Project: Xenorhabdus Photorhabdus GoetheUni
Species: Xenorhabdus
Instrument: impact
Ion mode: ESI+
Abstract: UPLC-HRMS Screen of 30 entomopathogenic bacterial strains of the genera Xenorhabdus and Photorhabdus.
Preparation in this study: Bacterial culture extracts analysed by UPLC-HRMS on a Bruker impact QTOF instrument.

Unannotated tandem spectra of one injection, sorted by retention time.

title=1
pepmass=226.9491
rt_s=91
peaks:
- 95.071|84
- 108.985|181
- 121.083|100
- 123.053|105
- 135.079|81
- 153.138|73
- 158.963|999
- 166.063|108
- 172.097|95
- 224.235|78
END

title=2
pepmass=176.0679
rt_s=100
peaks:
- 103.052|94
- 118.063|47
- 128.048|23
- 130.064|999
- 131.067|116
- 158.060|201
- 159.062|30
END

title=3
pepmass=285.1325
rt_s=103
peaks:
- 110.070|999
- 111.074|45
- 120.080|286
- 138.067|48
- 144.079|55
- 212.118|157
- 220.087|53
- 257.138|88
- 268.106|92
- 285.134|212
END

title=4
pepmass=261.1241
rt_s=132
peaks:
- 98.058|243
- 107.047|999
- 108.050|88
- 113.069|179
- 119.047|113
- 136.074|721
- 147.044|60
- 154.073|213
- 155.080|234
- 261.123|129
END

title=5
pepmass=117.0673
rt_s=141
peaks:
- 115.053|999
END

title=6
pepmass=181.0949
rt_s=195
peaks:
- 97.967|405
- 98.058|120
- 104.047|66
- 112.110|252
- 114.091|57
- 115.052|65
- 125.069|999
- 131.069|69
- 153.100|97
- 181.096|780
END

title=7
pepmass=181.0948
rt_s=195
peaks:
- 97.967|85
- 98.059|61
- 112.111|128
- 114.090|102
- 125.069|999
- 126.074|71
- 127.974|50
- 153.067|108
- 153.100|67
- 181.097|579
END

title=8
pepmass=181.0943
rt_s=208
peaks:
- 97.074|56
- 97.967|26
- 98.058|110
- 102.928|21
- 111.053|27
- 125.069|999
- 126.073|75
- 131.067|21
- 153.101|142
- 181.097|757
END

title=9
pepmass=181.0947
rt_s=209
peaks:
- 97.073|58
- 97.967|77
- 98.058|119
- 125.069|999
- 126.073|104
- 135.091|25
- 153.071|26
- 153.101|128
- 179.080|22
- 181.097|910
END

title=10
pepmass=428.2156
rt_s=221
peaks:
- 217.118|346
- 296.160|133
- 314.172|193
- 356.180|92
- 380.171|402
- 380.672|205
- 422.214|999
- 422.881|246
- 423.215|90
- 428.217|108
END

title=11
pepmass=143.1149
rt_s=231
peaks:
- 102.046|155
- 115.053|999
- 116.058|268
- 117.056|639
- 118.060|139
- 127.052|275
- 128.048|775
- 129.046|132
- 134.007|111
- 140.051|155
END

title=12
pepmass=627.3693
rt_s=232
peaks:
- 169.133|253
- 183.149|188
- 197.128|519
- 211.144|244
- 217.118|648
- 312.191|377
- 318.166|362
- 411.260|663
- 412.262|163
- 627.371|999
END

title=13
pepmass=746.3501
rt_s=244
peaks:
- 217.133|470
- 226.154|113
- 244.166|751
- 245.168|81
- 259.074|160
- 356.128|73
- 488.287|110
- 682.356|402
- 683.357|140
- 746.354|999
END

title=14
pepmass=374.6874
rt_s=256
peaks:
- 104.051|113
- 129.101|112
- 147.112|175
- 167.081|655
- 185.092|331
- 217.133|211
- 233.095|329
- 244.165|999
- 245.149|125
- 245.168|112
END

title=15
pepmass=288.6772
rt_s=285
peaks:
- 110.070|999
- 111.073|62
- 116.069|764
- 117.073|44
- 138.065|49
- 178.134|141
- 223.155|416
- 224.158|50
- 251.150|363
- 252.152|49
END

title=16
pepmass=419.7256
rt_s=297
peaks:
- 155.080|151
- 183.149|129
- 213.087|119
- 217.133|125
- 230.113|999
- 245.128|109
- 252.134|104
- 337.223|290
- 365.218|236
- 399.202|104
END

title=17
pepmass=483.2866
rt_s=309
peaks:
- 183.149|75
- 211.144|113
- 215.139|999
- 216.142|107
- 308.197|46
- 316.186|76
- 417.740|60
- 474.281|80
- 474.782|49
- 483.287|66
END

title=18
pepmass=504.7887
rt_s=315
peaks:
- 116.069|59
- 133.060|31
- 213.087|79
- 226.118|36
- 230.113|999
- 231.116|86
- 329.181|35
- 339.202|34
- 468.245|56
- 504.788|29
END

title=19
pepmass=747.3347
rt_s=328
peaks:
- 215.139|999
- 226.118|264
- 229.154|223
- 244.129|177
- 244.165|226
- 316.186|166
- 340.161|352
- 453.246|218
- 653.361|331
- 747.340|224
END

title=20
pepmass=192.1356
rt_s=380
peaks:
- 105.041|166
- 105.068|999
- 106.073|89
- 115.053|75
- 121.968|67
- 122.093|86
- 126.965|82
- 135.044|114
- 152.061|75
- 168.066|85
END

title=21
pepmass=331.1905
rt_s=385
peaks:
- 117.069|24
- 143.071|21
- 144.043|26
- 144.080|999
- 145.083|127
- 188.117|122
- 331.191|102
END

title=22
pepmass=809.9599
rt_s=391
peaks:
- 229.154|41
- 244.128|127
- 263.139|135
- 326.207|35
- 360.192|999
- 361.193|195
- 362.196|35
- 440.251|50
- 459.259|39
- 791.442|39
END

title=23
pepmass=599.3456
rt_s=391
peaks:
- 116.069|473
- 211.144|166
- 229.154|545
- 230.113|231
- 245.130|156
- 326.206|342
- 360.190|303
- 376.221|138
- 473.275|999
- 474.280|206
END

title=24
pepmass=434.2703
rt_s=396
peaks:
- 116.069|347
- 132.100|695
- 144.078|203
- 197.128|271
- 295.189|999
- 295.689|295
- 296.196|454
- 342.183|206
- 395.265|829
- 396.267|212
END

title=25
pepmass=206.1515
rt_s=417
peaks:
- 103.052|121
- 105.043|27
- 105.068|999
- 106.072|108
- 122.094|31
END

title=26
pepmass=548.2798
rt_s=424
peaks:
- 104.069|384
- 203.138|155
- 368.187|106
- 382.186|119
- 417.722|186
- 431.720|254
- 483.251|999
- 483.752|484
- 484.253|290
- 539.277|179
END

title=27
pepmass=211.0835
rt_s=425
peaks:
- 115.053|250
- 140.048|90
- 167.061|216
- 168.067|137
- 169.076|999
- 170.079|98
- 192.069|104
- 193.076|798
- 194.079|90
- 211.086|782
END

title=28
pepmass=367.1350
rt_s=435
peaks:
- 109.024|10
- 155.070|9
- 156.074|16
- 195.062|185
- 196.066|17
- 281.099|324
- 282.103|40
- 283.104|7
- 367.136|999
END

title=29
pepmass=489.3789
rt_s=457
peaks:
- 100.110|999
- 101.114|60
- 128.105|30
- 144.078|29
- 213.196|58
- 229.153|21
- 241.191|81
- 249.196|159
- 368.291|308
- 369.294|56
END

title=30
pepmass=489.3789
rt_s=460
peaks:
- 100.110|999
- 101.113|73
- 128.105|23
- 213.195|62
- 241.191|109
- 249.196|167
- 368.291|467
- 369.294|66
END

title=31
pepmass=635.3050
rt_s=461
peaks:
- 116.068|139
- 133.085|115
- 229.156|61
- 232.131|63
- 233.131|138
- 261.123|102
- 357.181|999
- 358.183|113
- 376.185|102
- 520.246|92
END

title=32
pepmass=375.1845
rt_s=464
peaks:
- 117.068|27
- 143.072|34
- 144.080|999
- 145.083|104
- 232.112|256
- 233.115|42
- 375.185|67
END

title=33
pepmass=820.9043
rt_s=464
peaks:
- 100.110|92
- 104.051|163
- 104.069|408
- 130.064|249
- 159.092|148
- 203.139|617
- 204.140|98
- 227.175|126
- 717.346|114
- 820.910|999
END

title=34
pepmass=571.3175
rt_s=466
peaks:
- 101.069|88
- 133.084|126
- 177.113|64
- 245.113|999
- 246.116|173
- 287.213|80
- 315.206|72
- 342.182|117
- 385.234|113
- 455.266|120
END

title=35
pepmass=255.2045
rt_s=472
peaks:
- 100.110|999
- 105.068|429
- 106.072|107
- 115.960|91
- 128.108|168
- 136.076|100
- 144.078|102
- 147.025|98
- 230.841|96
- 253.182|124
END

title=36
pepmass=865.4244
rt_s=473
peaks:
- 159.091|858
- 227.174|228
- 229.155|442
- 270.124|274
- 328.224|308
- 336.084|223
- 419.121|260
- 663.301|315
- 762.369|294
- 865.431|999
END

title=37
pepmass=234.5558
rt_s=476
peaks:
- 95.058|168
- 100.020|137
- 114.034|229
- 120.043|251
- 153.047|169
- 165.048|236
- 173.071|246
- 178.032|278
- 183.059|228
- 190.032|999
END

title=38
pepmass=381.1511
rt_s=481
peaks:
- 144.080|365
- 145.083|62
- 193.099|41
- 195.062|128
- 209.078|108
- 221.095|60
- 281.102|85
- 295.115|288
- 296.118|36
- 381.152|999
END

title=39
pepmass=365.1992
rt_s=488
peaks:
- 103.053|54
- 105.068|999
- 106.072|73
- 365.201|386
END

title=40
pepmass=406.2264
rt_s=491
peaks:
- 105.068|143
- 144.080|802
- 145.083|94
- 263.154|999
- 264.157|184
- 406.228|438
END

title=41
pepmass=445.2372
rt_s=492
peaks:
- 117.052|36
- 120.078|24
- 144.080|999
- 145.083|122
- 159.091|252
- 160.095|53
- 302.165|352
- 303.170|102
- 441.294|37
- 445.239|466
END

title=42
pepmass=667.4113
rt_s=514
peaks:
- 102.066|176
- 109.074|125
- 124.080|267
- 131.087|142
- 133.085|589
- 147.100|99
- 153.101|136
- 177.112|205
- 301.114|115
- 667.414|999
END

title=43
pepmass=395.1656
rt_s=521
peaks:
- 144.079|118
- 195.062|159
- 196.066|26
- 223.093|108
- 224.096|35
- 281.099|112
- 300.126|27
- 309.131|237
- 310.136|38
- 395.167|999
END

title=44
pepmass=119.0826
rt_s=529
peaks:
- 95.051|83
- 96.050|61
- 102.043|61
- 103.052|999
- 104.060|765
- 105.043|208
- 105.064|119
- 115.052|495
- 117.068|189
- 119.084|338
END

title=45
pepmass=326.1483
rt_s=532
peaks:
- 140.048|72
- 167.060|999
- 168.065|162
- 185.071|290
- 195.054|159
- 212.083|76
- 213.066|186
- 280.143|654
- 281.147|118
- 326.150|117
END

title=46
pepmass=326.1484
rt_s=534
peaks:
- 144.081|46
- 167.060|999
- 168.063|119
- 185.071|365
- 195.055|201
- 212.082|63
- 213.065|192
- 280.144|735
- 281.146|140
- 326.150|122
END

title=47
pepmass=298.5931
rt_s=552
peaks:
- 144.080|999
- 145.083|128
- 173.070|24
- 190.032|143
- 195.058|23
- 256.057|75
- 295.057|91
END

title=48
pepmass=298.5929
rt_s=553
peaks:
- 117.068|83
- 120.043|49
- 143.071|63
- 144.080|999
- 145.083|104
- 155.059|34
- 178.031|34
- 190.031|217
- 256.057|36
- 295.057|37
END

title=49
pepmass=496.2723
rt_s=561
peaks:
- 105.068|50
- 133.084|32
- 144.080|406
- 145.082|47
- 353.201|999
- 354.204|175
- 355.211|27
- 496.274|561
END

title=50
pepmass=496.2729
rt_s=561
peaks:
- 105.068|49
- 144.080|480
- 145.083|61
- 353.201|999
- 354.204|255
- 355.206|24
- 496.274|667
END

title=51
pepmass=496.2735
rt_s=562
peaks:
- 105.068|31
- 144.080|450
- 145.083|37
- 353.201|999
- 354.205|266
- 355.207|42
- 496.274|715
END

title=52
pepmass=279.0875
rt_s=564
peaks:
- 95.059|135
- 105.068|999
- 106.072|115
- 114.036|80
- 120.043|99
- 165.046|74
- 173.071|75
- 178.032|94
- 190.033|504
- 191.034|97
END

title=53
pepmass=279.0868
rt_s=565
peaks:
- 95.058|165
- 103.053|114
- 105.068|999
- 106.072|77
- 114.036|82
- 120.042|101
- 183.059|111
- 190.032|651
- 191.036|79
- 192.092|78
END

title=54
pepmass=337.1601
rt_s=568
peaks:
- 97.063|45
- 107.965|30
- 115.073|48
- 184.104|43
- 185.078|36
- 186.222|60
- 200.202|42
- 223.097|33
- 291.067|34
- 337.162|999
END

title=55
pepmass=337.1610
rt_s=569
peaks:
- 97.063|152
- 105.067|55
- 144.080|47
- 194.113|40
- 200.198|34
- 205.105|36
- 223.091|42
- 224.096|32
- 252.822|31
- 337.162|999
END

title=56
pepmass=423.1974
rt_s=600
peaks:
- 149.022|52
- 195.061|28
- 223.093|159
- 251.125|28
- 309.129|150
- 310.134|28
- 312.289|115
- 313.292|24
- 337.162|103
- 423.199|999
END

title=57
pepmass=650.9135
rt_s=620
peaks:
- 140.106|182
- 168.101|554
- 239.139|685
- 240.142|162
- 310.212|346
- 338.207|999
- 339.210|197
- 451.292|262
- 452.293|102
- 650.917|351
END

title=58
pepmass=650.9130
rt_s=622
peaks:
- 140.105|186
- 168.101|635
- 239.138|999
- 240.140|139
- 286.175|102
- 310.212|441
- 338.207|892
- 339.208|239
- 451.291|307
- 650.916|426
END

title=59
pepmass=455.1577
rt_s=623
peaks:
- 95.083|79
- 119.084|540
- 120.088|158
- 135.079|177
- 155.007|65
- 282.278|147
- 313.273|999
- 314.276|177
- 371.163|62
- 455.159|712
END

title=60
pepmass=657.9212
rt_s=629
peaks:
- 140.105|238
- 168.102|648
- 169.106|113
- 239.139|998
- 240.142|109
- 310.213|459
- 338.207|999
- 339.211|179
- 451.292|279
- 657.924|341
END

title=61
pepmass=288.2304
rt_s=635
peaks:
- 103.052|68
- 105.068|999
- 106.072|96
- 122.096|105
- 130.064|21
- 148.074|128
- 288.233|53
END

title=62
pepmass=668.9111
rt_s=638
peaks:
- 140.106|428
- 168.102|988
- 169.104|110
- 211.144|75
- 239.139|999
- 240.141|124
- 310.212|343
- 338.207|638
- 339.211|107
- 451.291|156
END

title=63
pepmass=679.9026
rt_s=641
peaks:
- 140.107|57
- 168.101|80
- 239.139|150
- 310.216|44
- 338.208|86
- 630.372|122
- 630.875|45
- 676.903|64
- 677.399|74
- 679.907|999
END

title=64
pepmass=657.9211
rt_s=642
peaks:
- 140.106|164
- 168.102|639
- 239.138|999
- 240.141|93
- 286.176|105
- 310.212|418
- 338.207|990
- 339.210|197
- 451.291|404
- 657.925|299
END

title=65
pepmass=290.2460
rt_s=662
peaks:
- 95.085|38
- 96.089|26
- 103.052|52
- 105.068|999
- 106.072|113
- 122.094|132
- 123.098|23
- 186.184|23
- 200.866|22
- 290.249|76
END

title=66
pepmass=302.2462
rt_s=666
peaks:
- 103.052|38
- 105.068|999
- 106.071|79
- 121.100|20
- 122.095|220
- 148.075|29
- 302.247|137
END

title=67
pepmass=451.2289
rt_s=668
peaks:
- 97.063|38
- 157.083|28
- 223.093|134
- 224.097|23
- 251.126|117
- 337.162|244
- 338.161|26
- 365.196|33
- 385.180|24
- 451.230|999
END

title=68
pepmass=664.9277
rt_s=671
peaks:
- 140.105|169
- 168.102|999
- 182.117|310
- 239.139|920
- 253.156|351
- 286.176|137
- 310.211|201
- 338.208|456
- 352.222|192
- 357.211|134
END

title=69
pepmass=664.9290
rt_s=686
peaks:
- 140.105|87
- 168.101|211
- 239.138|408
- 310.212|155
- 338.207|406
- 339.211|78
- 451.291|115
- 532.371|999
- 533.373|339
- 664.931|153
END

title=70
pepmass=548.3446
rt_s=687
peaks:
- 102.066|127
- 141.111|179
- 175.034|140
- 184.888|125
- 226.946|156
- 329.245|117
- 343.195|122
- 496.017|156
- 532.381|122
- 548.344|999
END

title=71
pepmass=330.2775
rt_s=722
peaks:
- 95.084|34
- 103.053|49
- 105.068|999
- 106.071|47
- 122.095|205
- 123.098|25
- 148.073|37
- 190.123|21
- 330.279|148
END

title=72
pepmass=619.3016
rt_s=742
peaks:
- 119.084|202
- 120.088|67
- 129.053|9
- 133.064|9
- 312.170|18
- 485.233|9
- 598.333|12
- 601.296|86
- 602.297|25
- 619.306|999
END

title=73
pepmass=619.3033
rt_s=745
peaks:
- 119.084|106
- 120.088|28
- 311.165|7
- 312.168|9
- 437.192|8
- 485.230|5
- 601.295|57
- 602.297|23
- 603.301|5
- 619.306|999
END

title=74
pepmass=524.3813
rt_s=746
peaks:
- 239.237|126
- 240.129|283
- 241.021|119
- 241.128|115
- 358.245|173
- 359.245|999
- 359.747|351
- 360.243|345
- 360.744|175
- 361.244|130
END

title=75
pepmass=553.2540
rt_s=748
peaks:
- 111.043|15
- 119.084|378
- 120.088|175
- 133.064|54
- 134.066|19
- 263.128|37
- 264.131|35
- 419.184|34
- 532.279|22
- 553.256|999
END

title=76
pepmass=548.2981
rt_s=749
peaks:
- 111.043|29
- 119.084|999
- 120.087|88
- 129.053|22
- 133.063|130
- 135.079|47
- 263.127|146
- 264.130|21
- 397.199|22
- 531.273|55
END

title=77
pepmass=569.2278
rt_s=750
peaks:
- 129.987|25
- 133.085|17
- 158.964|67
- 185.078|32
- 214.231|13
- 226.952|152
- 345.909|15
- 363.922|12
- 371.226|37
- 569.231|999
END

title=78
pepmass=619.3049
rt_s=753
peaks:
- 119.084|98
- 120.088|41
- 133.064|6
- 485.230|8
- 598.325|11
- 601.298|11
- 602.297|7
- 619.306|999
END

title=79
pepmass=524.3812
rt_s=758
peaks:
- 239.237|297
- 240.129|165
- 313.272|457
- 359.244|999
- 359.746|301
- 360.244|291
- 360.745|240
- 387.205|162
- 461.241|141
- 479.250|191
END

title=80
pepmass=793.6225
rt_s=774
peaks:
- 206.151|92
- 220.167|78
- 221.174|999
- 222.179|189
- 250.177|919
- 251.180|130
- 266.172|349
- 362.302|135
- 406.292|104
- 408.307|272
END

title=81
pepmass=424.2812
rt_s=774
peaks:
- 95.081|139
- 96.991|999
- 111.998|170
- 133.088|165
- 149.018|142
- 214.204|153
- 222.125|136
- 237.153|199
- 238.149|150
- 266.152|201
END

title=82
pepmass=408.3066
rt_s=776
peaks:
- 108.040|138
- 150.088|216
- 164.105|192
- 178.120|270
- 192.137|119
- 206.151|195
- 221.175|355
- 250.177|999
- 251.180|174
- 266.172|309
END

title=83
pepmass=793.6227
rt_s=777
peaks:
- 158.964|460
- 207.159|393
- 221.174|914
- 226.952|433
- 236.162|462
- 249.205|333
- 250.177|999
- 266.172|356
- 278.208|409
- 408.308|379
END

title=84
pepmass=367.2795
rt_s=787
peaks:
- 113.024|159
- 132.100|128
- 137.134|131
- 140.072|131
- 184.888|828
- 201.130|159
- 207.989|134
- 238.984|174
- 301.211|143
- 367.282|999
END

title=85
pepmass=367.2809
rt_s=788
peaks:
- 119.086|109
- 123.113|105
- 129.987|115
- 132.103|111
- 147.029|95
- 151.096|140
- 281.100|162
- 328.293|92
- 365.135|125
- 367.280|999
END

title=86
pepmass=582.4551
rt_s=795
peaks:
- 119.085|38
- 133.085|33
- 158.964|30
- 177.111|31
- 226.952|37
- 283.262|999
- 283.299|34
- 284.266|136
- 301.211|108
- 565.436|27
END

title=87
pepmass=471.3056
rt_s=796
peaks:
- 106.964|274
- 107.965|252
- 129.987|999
- 133.087|280
- 135.118|302
- 145.960|252
- 184.886|555
- 185.078|313
- 265.963|318
- 471.312|450
END

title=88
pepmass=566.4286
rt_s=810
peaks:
- 158.963|64
- 226.951|307
- 254.144|243
- 255.142|108
- 362.926|64
- 387.275|999
- 387.778|367
- 388.275|427
- 388.776|140
- 389.273|79
END

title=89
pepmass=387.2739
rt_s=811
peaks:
- 95.083|396
- 208.997|248
- 241.022|999
- 243.017|284
- 254.145|722
- 255.144|289
- 341.303|205
- 383.301|194
- 385.297|174
- 387.276|375
END

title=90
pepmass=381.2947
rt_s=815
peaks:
- 97.099|46
- 107.964|156
- 110.105|52
- 133.087|64
- 158.967|74
- 170.937|54
- 200.994|45
- 268.269|51
- 342.312|74
- 381.298|999
END

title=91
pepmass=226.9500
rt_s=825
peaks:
- 96.936|753
- 107.084|260
- 114.090|272
- 114.946|999
- 137.963|683
- 138.963|260
- 141.934|528
- 169.943|221
- 174.030|212
- 224.235|225
END

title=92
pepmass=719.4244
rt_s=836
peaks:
- 158.964|25
- 226.952|60
- 242.923|7
- 243.943|7
- 306.894|5
- 362.923|10
- 363.250|8
- 379.915|6
- 431.921|6
- 719.428|999
END

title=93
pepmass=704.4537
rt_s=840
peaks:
- 119.084|390
- 120.088|154
- 121.091|24
- 135.079|23
- 158.965|30
- 226.951|81
- 362.926|21
- 430.913|24
- 683.479|38
- 704.456|999
END

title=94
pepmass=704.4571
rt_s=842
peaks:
- 119.084|370
- 120.087|183
- 121.091|24
- 129.053|24
- 158.964|55
- 226.951|95
- 362.925|33
- 430.913|22
- 683.477|34
- 704.457|999
END

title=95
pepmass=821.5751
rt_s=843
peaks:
- 98.069|49
- 112.085|367
- 119.084|476
- 120.087|44
- 141.112|999
- 142.115|60
- 681.472|166
- 682.477|66
- 722.498|164
- 723.503|69
END

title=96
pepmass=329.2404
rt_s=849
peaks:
- 95.084|247
- 98.105|164
- 129.988|424
- 131.109|136
- 161.134|176
- 205.200|139
- 285.281|260
- 286.284|396
- 326.378|207
- 329.241|999
END

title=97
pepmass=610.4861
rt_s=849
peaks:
- 133.084|57
- 311.294|999
- 312.297|193
- 313.302|33
- 329.242|148
- 593.461|41
END

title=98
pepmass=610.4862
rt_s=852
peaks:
- 119.084|171
- 133.087|105
- 158.964|53
- 226.950|96
- 265.959|57
- 283.263|62
- 311.295|999
- 312.298|211
- 415.250|78
- 593.468|57
END

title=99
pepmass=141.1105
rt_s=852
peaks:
- 98.070|103
- 112.085|999
- 113.088|116
- 116.056|176
- 116.974|122
- 121.965|273
- 126.966|157
- 128.045|127
- 131.960|268
- 141.114|273
END

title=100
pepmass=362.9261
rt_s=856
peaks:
- 105.031|53
- 155.068|52
- 158.964|652
- 184.889|83
- 215.142|44
- 226.951|368
- 281.099|42
- 360.322|999
- 361.148|105
- 361.328|257
END

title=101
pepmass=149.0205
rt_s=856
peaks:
- 103.953|231
- 111.038|236
- 121.038|236
- 123.963|221
- 124.084|191
- 131.960|181
- 133.959|999
- 136.059|196
- 146.009|306
- 149.023|447
END

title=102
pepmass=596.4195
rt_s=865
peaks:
- 124.079|132
- 133.085|999
- 144.077|145
- 166.091|222
- 177.112|483
- 210.116|161
- 221.140|216
- 226.952|487
- 252.877|228
- 265.962|156
END

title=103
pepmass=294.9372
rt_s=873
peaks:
- 95.084|228
- 109.099|134
- 158.016|150
- 158.964|999
- 181.097|134
- 184.890|397
- 193.102|130
- 221.122|161
- 227.055|181
- 291.159|177
END

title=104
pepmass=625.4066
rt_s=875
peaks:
- 119.084|999
- 120.088|118
- 226.951|72
- 439.203|86
- 495.266|247
- 496.270|74
- 551.327|157
- 552.331|51
- 607.392|148
- 608.392|76
END

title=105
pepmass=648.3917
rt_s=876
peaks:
- 111.042|21
- 119.084|537
- 120.087|298
- 121.091|36
- 129.054|26
- 135.080|25
- 158.964|20
- 226.951|71
- 627.418|45
- 648.394|999
END

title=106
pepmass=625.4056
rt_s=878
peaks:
- 119.084|999
- 133.084|125
- 158.966|140
- 226.950|357
- 439.201|171
- 495.265|347
- 496.268|146
- 551.329|268
- 607.392|283
- 608.398|184
END

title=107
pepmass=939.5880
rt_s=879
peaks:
- 158.963|253
- 226.951|999
- 265.962|140
- 362.923|174
- 415.175|264
- 430.912|179
- 527.299|139
- 734.481|98
- 937.585|106
- 939.592|566
END

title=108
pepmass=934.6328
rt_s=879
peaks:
- 158.964|308
- 226.951|999
- 243.940|79
- 259.169|278
- 260.173|87
- 265.961|90
- 271.114|87
- 362.926|133
- 430.915|96
- 527.300|83
END

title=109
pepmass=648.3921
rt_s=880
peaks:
- 129.985|138
- 158.964|226
- 164.921|153
- 226.951|999
- 232.907|161
- 242.925|225
- 243.942|221
- 645.491|454
- 646.491|137
- 648.394|237
END

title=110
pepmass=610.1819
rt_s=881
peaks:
- 147.064|174
- 149.043|161
- 221.084|312
- 239.094|140
- 267.000|144
- 281.050|207
- 299.062|150
- 355.069|999
- 356.069|291
- 357.068|152
END

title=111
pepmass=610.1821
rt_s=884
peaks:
- 147.064|146
- 149.043|142
- 221.084|275
- 239.095|172
- 266.999|192
- 281.051|246
- 299.062|130
- 355.070|999
- 356.070|233
- 357.067|178
END

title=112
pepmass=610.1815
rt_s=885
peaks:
- 147.064|153
- 149.043|112
- 221.084|284
- 266.998|153
- 281.051|236
- 299.061|123
- 355.070|999
- 356.071|271
- 357.068|140
- 400.983|118
END

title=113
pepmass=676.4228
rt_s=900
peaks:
- 119.084|138
- 120.088|80
- 135.079|29
- 226.952|26
- 239.236|43
- 240.241|38
- 386.297|38
- 387.301|25
- 521.374|25
- 676.426|999
END

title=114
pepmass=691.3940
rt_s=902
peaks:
- 119.083|29
- 158.963|89
- 216.921|61
- 226.951|253
- 265.962|67
- 311.294|31
- 352.899|61
- 353.264|49
- 362.924|39
- 691.396|999
END
